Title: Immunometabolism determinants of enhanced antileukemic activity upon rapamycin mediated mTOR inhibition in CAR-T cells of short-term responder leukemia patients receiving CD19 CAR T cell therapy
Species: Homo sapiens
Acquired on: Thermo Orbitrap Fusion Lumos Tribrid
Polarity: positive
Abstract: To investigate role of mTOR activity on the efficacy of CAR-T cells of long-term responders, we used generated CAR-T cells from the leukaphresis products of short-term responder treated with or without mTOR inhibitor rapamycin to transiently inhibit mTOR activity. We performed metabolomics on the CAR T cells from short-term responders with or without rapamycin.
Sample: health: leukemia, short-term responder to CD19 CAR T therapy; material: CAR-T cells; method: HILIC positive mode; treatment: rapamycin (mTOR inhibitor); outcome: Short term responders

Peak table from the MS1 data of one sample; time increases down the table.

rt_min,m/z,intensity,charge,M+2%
1.07,395.2428,4.2e5,-,-
1.07,321.3152,4.1e5,-,-
1.07,250.0254,4.1e5,-,-
1.07,162.0087,3.8e5,-,-
1.07,289.2569,3.7e5,-,-
1.07,135.1168,3.4e5,-,-
1.07,321.2426,2.7e5,-,-
1.07,874.7844,2.1e5,-,-
1.07,179.1180,2.0e5,-,-
1.08,147.0804,1.4e6,-,-
1.08,163.1481,1.4e6,-,-
1.08,349.1353,7.4e5,-,-
1.08,193.1587,7.0e5,-,-
1.08,131.0855,6.6e5,-,-
1.08,376.2594,6.2e5,-,-
1.08,245.1749,5.8e5,-,-
1.08,121.1012,5.0e5,-,-
1.08,175.1482,4.5e5,-,-
1.08,518.4928,4.5e5,-,-
1.08,128.1070,4.4e5,-,-
1.08,170.1540,4.3e5,-,-
1.08,722.4466,3.9e5,-,-
1.08,111.0804,3.7e5,-,-
1.08,149.1325,3.7e5,-,-
1.08,566.5506,3.5e5,-,-
1.08,114.0914,3.5e5,-,-
1.08,729.3881,3.5e5,-,-
1.08,272.2221,3.4e5,-,-
1.08,393.2862,2.8e5,-,-
1.08,93.0699,2.6e5,-,-
1.08,153.0910,2.3e5,-,-
1.08,350.3267,2.3e5,-,-
1.08,157.1699,1.9e5,-,-
1.09,124.0869,1.5e6,-,-
1.09,387.3468,1.3e6,1,-
1.09,369.3362,1.3e6,1,-
1.09,415.3783,1.1e6,-,-
1.09,133.1011,9.4e5,-,-
1.09,397.3676,9.3e5,-,-
1.09,337.2011,7.8e5,1,-
1.09,123.9643,7.7e5,-,-
1.09,284.2949,6.5e5,-,-
1.09,368.3158,6.4e5,-,-
1.09,149.0961,6.3e5,-,-
1.09,486.4518,4.2e5,-,-
1.09,151.1481,3.9e5,-,-
1.09,158.1539,3.8e5,-,-
1.09,492.4773,3.7e5,-,-
1.09,408.3686,3.5e5,-,-
1.09,394.3526,3.4e5,-,-
1.09,189.1124,3.3e5,-,-
1.09,171.1017,2.1e5,-,-
1.10,81.0699,1.4e6,-,-
1.10,404.3736,9.2e5,-,-
1.10,192.1383,5.8e5,-,-
1.10,256.2636,5.3e5,-,-
1.10,297.2791,3.6e5,-,-
1.11,411.3470,1.5e6,-,-
1.11,509.2800,8.1e5,-,-
1.11,137.1324,6.3e5,-,-
1.11,471.3676,5.8e5,-,-
1.11,438.3786,5.4e5,1,-
1.11,371.3155,5.3e5,-,-
1.11,452.3946,5.2e5,-,-
1.11,111.1168,5.1e5,-,-
1.11,326.3044,2.4e5,-,-
1.11,89.8283,2.3e5,-,-
1.11,85.3256,2.3e5,-,-
1.12,123.1168,8.7e5,-,-
1.12,97.1011,8.3e5,-,-
1.12,159.0804,5.8e5,-,-
1.12,385.1773,5.5e5,-,-
1.12,233.9148,3.1e5,-,-
1.12,165.1638,3.0e5,-,-
1.12,413.3264,2.7e5,-,-
1.12,448.3638,2.4e5,-,-
1.13,506.4047,1.4e6,1,-
1.13,397.3313,9.1e5,-,-
1.13,229.1435,8.4e5,-,-
1.13,496.4203,7.4e5,-,-
1.13,424.3634,6.4e5,-,-
1.13,79.0416,5.5e5,-,-
1.13,239.2372,4.2e5,-,-
1.13,83.0855,3.5e5,-,-
1.13,101.0597,3.2e5,-,-
1.13,489.3785,2.8e5,-,-
1.13,263.2370,1.4e6,-,-
1.13,418.3529,1.0e6,-,-
1.13,482.4048,7.8e5,-,-
1.13,401.3262,7.2e5,-,-
1.13,611.1566,6.3e5,-,-
1.13,523.2217,5.7e5,-,-
1.13,468.3320,4.3e5,-,-
1.13,444.3317,3.8e5,-,-
1.15,341.2684,1.1e6,-,-
1.15,245.2265,8.1e5,-,-
1.15,529.2769,5.8e5,-,-
1.15,500.2434,4.1e5,-,-
1.15,335.2947,4.1e5,-,-
1.15,319.2996,4.0e5,-,-
1.15,235.2423,3.9e5,-,-
1.15,88.8204,3.6e5,-,-
1.15,411.2516,2.8e5,-,-
1.15,353.2684,1.3e6,-,-
1.15,73.0648,1.1e6,-,-
1.15,224.1858,1.1e6,-,-
1.15,131.1066,9.6e5,-,-
1.15,80.0494,9.3e5,-,-
1.15,345.2635,8.5e5,-,-
1.15,431.3502,8.1e5,-,-
1.15,468.3892,7.1e5,-,-
1.15,385.3318,4.9e5,-,-
1.15,399.3258,4.7e5,-,-
1.15,277.1073,3.7e5,-,-
1.15,684.3944,3.6e5,-,-
1.16,526.4308,1.2e6,-,-
1.16,655.3122,1.2e6,-,-
1.16,453.1674,1.0e6,-,-
1.16,103.0542,1.0e6,-,-
1.16,104.0620,8.4e5,-,-
1.16,106.0651,8.1e5,-,-
1.16,370.3314,7.8e5,-,-
1.16,117.0698,7.3e5,-,-
1.16,540.4468,7.1e5,-,-
1.16,263.1277,6.8e5,-,-
1.16,371.2790,6.3e5,-,-
1.16,103.8021,6.3e5,-,-
1.16,111.0441,5.2e5,-,-
1.16,247.0939,4.9e5,-,-
1.16,132.0808,4.8e5,-,-
1.16,367.2455,4.8e5,-,-
1.16,103.8042,4.7e5,-,-
1.16,138.0913,4.6e5,-,-
1.16,429.1907,4.5e5,-,-
1.16,350.3053,2.6e5,-,-
1.17,369.2635,1.1e6,-,-
1.17,512.4152,1.1e6,-,-
1.17,279.1227,8.6e5,-,-
1.17,179.0354,6.0e5,-,-
1.17,245.1368,5.5e5,-,-
1.17,310.2012,4.3e5,-,-
1.18,431.2065,1.5e6,-,-
1.18,175.0155,1.3e6,-,-
1.18,385.2738,1.2e6,-,-
1.18,614.4835,1.2e6,-,-
1.18,570.4572,1.2e6,-,-
1.18,171.1492,8.0e5,-,-
1.18,123.0804,6.4e5,-,-
1.18,448.2332,5.7e5,-,-
1.18,532.4566,5.3e5,-,-
1.18,274.2741,3.2e5,-,-
1.19,413.2541,9.4e5,-,-
1.19,600.4678,9.1e5,-,-
1.19,289.2572,4.5e5,-,-
1.19,166.0975,4.2e5,-,-
1.19,448.1644,4.0e5,-,-
1.20,774.6367,1.4e6,1,-
1.20,820.6211,9.3e5,-,-
1.20,90.0666,7.2e5,-,-
1.20,824.6142,6.6e5,-,-
1.20,790.5773,6.1e5,-,-
1.20,859.6046,5.6e5,-,-
1.20,856.5841,4.9e5,-,-
1.21,178.2892,1.4e6,-,-
1.21,199.0012,1.4e6,-,-
1.21,738.5419,1.1e6,-,-
1.21,774.5430,9.2e5,1,-
1.21,84.5108,8.8e5,-,-
1.21,822.5990,8.0e5,-,-
1.21,627.5345,7.9e5,-,-
1.21,87.3999,7.8e5,-,-
1.21,124.9998,6.7e5,-,-
1.21,361.2738,6.6e5,-,-
1.21,742.5736,6.5e5,-,-
1.21,81.6186,6.0e5,-,-
1.21,754.5370,5.8e5,-,-
1.21,364.2611,5.7e5,-,-
1.21,89.8427,5.6e5,-,-
1.21,522.5971,5.6e5,-,-
1.21,818.6033,5.4e5,-,-
1.21,757.5561,4.4e5,-,-
1.22,209.1383,1.1e6,-,-
1.22,605.5502,9.6e5,-,-
1.22,716.5586,9.3e5,1,-
1.22,790.5372,8.7e5,-,-
1.22,603.5348,8.4e5,-,-
1.22,730.5377,8.3e5,-,-
1.22,704.5579,7.8e5,-,-
1.22,484.2824,5.8e5,-,-
1.22,98.9841,5.6e5,-,-
1.22,326.3785,3.9e5,-,-
1.22,712.5276,3.6e5,-,-
1.23,690.5433,1.2e6,1,-
1.23,740.5226,1.1e6,1,-
1.23,730.5746,8.3e5,1,-
1.23,764.5215,8.2e5,-,-
1.23,360.3625,8.1e5,-,-
1.23,728.5573,7.9e5,-,-
1.23,742.5367,7.6e5,-,-
1.23,578.5222,5.2e5,-,-
1.23,583.5081,5.1e5,-,-
1.23,87.4015,4.2e5,-,-
1.23,81.3948,3.1e5,-,-
1.23,140.0019,2.7e5,-,-
1.24,114.0911,1.3e6,-,-
1.24,818.6393,9.9e5,1,-
1.24,678.5068,3.7e5,-,-
1.25,368.4250,1.3e6,1,-
1.25,664.5278,1.0e6,-,-
1.25,298.3469,2.9e5,-,-
1.25,532.4572,2.8e5,-,-
1.26,356.3524,1.2e6,-,-
1.26,312.3627,7.3e5,-,-
1.26,300.2019,4.2e5,-,-
1.26,340.3939,3.2e5,-,-
1.26,103.0754,2.6e5,-,-
1.27,139.1229,1.4e6,1,-
1.27,242.2844,8.6e5,-,-
1.27,304.3001,8.5e5,-,-
1.27,239.1491,6.5e5,-,-
1.27,344.2280,4.5e5,-,-
1.27,118.1226,4.3e5,-,-
1.27,388.2541,4.1e5,-,-
1.27,272.2586,3.5e5,-,-
1.27,218.2116,3.3e5,-,-
1.27,181.0334,2.4e5,-,-
1.27,650.4387,2.2e5,-,-
1.27,416.2856,2.2e5,-,-
1.27,115.1229,1.8e5,-,-
1.28,290.2692,9.1e5,-,-
1.28,179.0353,7.0e5,-,-
1.28,277.1911,5.1e5,-,-
1.28,412.3213,5.0e5,-,-
1.28,414.2487,4.2e5,-,-
1.28,224.1759,3.0e5,-,-
1.28,283.1752,2.8e5,-,-
1.28,395.2769,2.3e5,-,-
1.28,164.0069,2.2e5,-,-
1.28,181.1700,2.1e5,-,-
1.28,445.2318,1.9e5,-,-
1.28,369.3479,1.4e5,-,-
1.29,811.6687,1.1e6,1,-
1.29,787.6681,8.3e5,-,-
1.29,284.3313,7.3e5,-,-
1.29,258.2793,5.7e5,-,-
1.29,785.6530,5.4e5,1,-
1.29,799.6680,4.3e5,-,-
1.29,638.3087,4.0e5,-,-
1.29,801.6813,3.6e5,-,-
1.29,213.1133,3.0e5,-,-
1.29,437.1936,2.8e5,-,-
1.29,433.2414,2.5e5,-,-
1.29,446.2953,2.1e5,-,-
1.29,196.1181,2.0e5,-,-
1.29,353.1451,1.5e5,-,-
1.29,200.2007,1.5e5,-,-
1.29,428.3733,1.4e5,-,-
1.29,267.2066,1.3e5,-,-
1.30,731.6059,1.0e6,1,29
1.30,230.2480,4.6e5,-,-
1.30,677.5576,4.0e5,-,-
1.30,695.3583,3.9e5,-,-
1.30,239.0792,3.9e5,-,-
1.30,109.0760,2.9e5,-,-
1.30,262.2378,1.9e5,-,-
1.30,142.1590,1.6e5,-,-
1.30,172.1697,1.4e5,-,-
1.30,205.1700,1.4e5,-,-
1.31,254.2480,8.2e5,-,-
1.31,214.2530,4.9e5,-,-
1.31,200.2373,3.8e5,-,-
1.31,759.6370,3.8e5,-,-
1.31,106.0862,3.2e5,-,-
1.31,203.0080,2.9e5,-,-
1.31,102.1309,2.4e5,-,-
1.31,182.1387,2.3e5,-,-
1.31,179.1179,2.0e5,-,-
1.31,152.0473,1.6e5,-,-
1.31,194.1176,1.6e5,-,-
1.31,719.6065,1.6e5,-,-
1.31,228.2686,1.5e5,-,-
1.31,131.0815,1.4e5,-,-
1.31,231.1243,1.3e5,-,-
1.31,219.1744,1.2e5,-,-
1.32,701.5593,1.5e6,1,-
1.32,316.3211,1.0e6,1,-
1.32,165.1122,1.0e6,1,-
1.32,717.5903,8.4e5,-,-
1.32,78.1747,7.7e5,-,-
1.32,274.2742,6.9e5,-,-
1.32,157.1699,5.1e5,-,-
1.32,196.1444,4.5e5,-,-
1.32,358.3680,4.2e5,-,-
1.32,191.1543,4.0e5,-,-
1.32,78.1762,3.7e5,-,-
1.32,788.6711,3.5e5,-,-
1.32,226.1650,3.2e5,-,-
1.32,572.3342,2.4e5,-,-
1.32,78.2863,2.4e5,-,-
1.32,240.2323,2.2e5,-,-
1.32,177.1387,2.1e5,-,-
1.32,725.5605,1.9e5,-,-
1.32,195.1855,1.8e5,-,-
1.32,78.2877,1.6e5,-,-
1.32,210.1601,1.5e5,-,-
1.32,184.1082,1.3e5,-,-
1.32,238.1916,1.3e5,-,-
1.33,139.1229,1.4e6,-,-
1.33,198.0526,1.2e6,-,-
1.33,689.5591,7.0e5,1,-
1.33,138.0913,6.2e5,-,-
1.33,111.0916,3.8e5,-,-
1.33,729.5912,3.5e5,-,-
1.33,266.9253,2.9e5,-,-
1.33,268.9233,2.7e5,-,-
1.33,139.9880,1.7e5,-,-
1.33,86.0600,1.7e5,-,-
1.33,167.1542,1.4e5,-,-
1.33,163.1329,1.2e5,-,-
1.33,180.1020,1.2e5,-,-
1.34,675.5435,1.1e6,1,-
1.34,156.1131,8.1e5,-,-
1.34,219.1129,6.3e5,-,-
1.34,339.1848,3.2e5,-,-
1.34,330.3365,2.2e5,-,-
1.34,402.2700,2.0e5,-,-
1.34,297.0825,2.0e5,-,-
1.34,536.1651,1.8e5,-,-
1.34,803.4994,1.2e5,-,-
1.34,253.1913,1.2e5,-,-
1.35,288.2899,1.4e6,1,-
1.35,97.0760,9.5e5,-,-
1.35,190.1438,3.7e5,-,-
1.35,146.1176,3.1e5,-,-
1.35,86.0964,2.5e5,-,-
1.35,120.0808,2.0e5,-,-
1.35,358.2437,1.8e5,-,-
1.35,121.9661,1.1e6,-,-
1.35,81.0447,6.8e5,-,-
1.35,172.1332,6.6e5,-,-
1.35,450.3791,6.0e5,-,-
1.35,202.0863,3.5e5,-,-
1.35,402.3579,2.1e5,-,-
1.35,174.1489,2.0e5,-,-
1.35,433.3526,1.9e5,-,-
1.35,337.1428,1.4e5,-,-
1.36,217.1048,3.7e5,-,-
1.36,108.0807,1.9e5,-,-
1.36,346.1315,1.3e5,-,-
1.37,220.1697,2.2e5,-,-
1.37,313.2739,1.7e5,-,-
1.37,342.3086,1.5e5,-,-
1.37,100.1121,1.4e5,-,-
1.38,74.0600,5.5e5,-,-
1.38,455.3344,2.9e5,-,-
1.38,528.2753,1.3e5,-,-
1.39,451.3827,1.6e5,-,-
1.40,422.3481,1.6e5,-,-
1.40,299.0619,1.5e5,-,-
1.40,126.1365,1.4e5,-,-
1.40,196.0968,1.4e5,-,-
1.40,94.0651,1.2e5,-,-
1.42,387.3107,2.8e5,-,-
1.42,223.0638,2.4e5,-,-
1.42,431.2068,1.4e5,-,-
1.43,413.2537,2.3e5,-,-
1.43,181.1224,1.4e5,-,-
1.44,121.9661,1.3e6,-,-
1.44,454.4255,4.3e5,-,-
1.44,526.4312,1.9e5,-,-
1.44,600.4683,1.2e5,-,-
1.46,123.9643,5.5e5,-,-
1.46,144.9883,3.8e5,-,-
1.47,426.3944,1.6e5,-,-
1.47,455.4288,1.2e5,-,-
1.49,380.2279,1.3e5,-,-
1.50,355.0699,5.0e5,-,-
1.50,665.4602,1.5e5,-,-
1.50,658.5105,1.2e5,-,-
1.50,614.4836,1.2e5,-,-
1.51,123.0916,1.1e5,-,-
1.52,145.9791,3.6e5,-,-
1.52,233.9150,2.4e5,-,-
1.52,139.0502,1.2e5,-,-
1.53,105.9535,7.2e5,-,-
1.53,336.3262,2.4e5,-,-
1.53,254.0243,1.4e5,-,-
1.53,131.9617,1.4e5,-,-
1.54,139.1230,8.9e5,-,-
1.54,123.9643,8.1e5,-,-
1.54,147.9773,1.8e5,-,-
1.55,97.0760,9.0e5,-,-
1.55,121.0841,6.3e5,-,-
1.55,117.0658,3.4e5,-,-
1.55,156.1383,3.2e5,-,-
1.55,116.1070,2.8e5,-,-
1.55,251.1853,2.3e5,-,-
1.55,128.1070,2.1e5,-,-
1.55,142.1227,1.6e5,-,-
1.55,127.1230,1.3e5,-,-
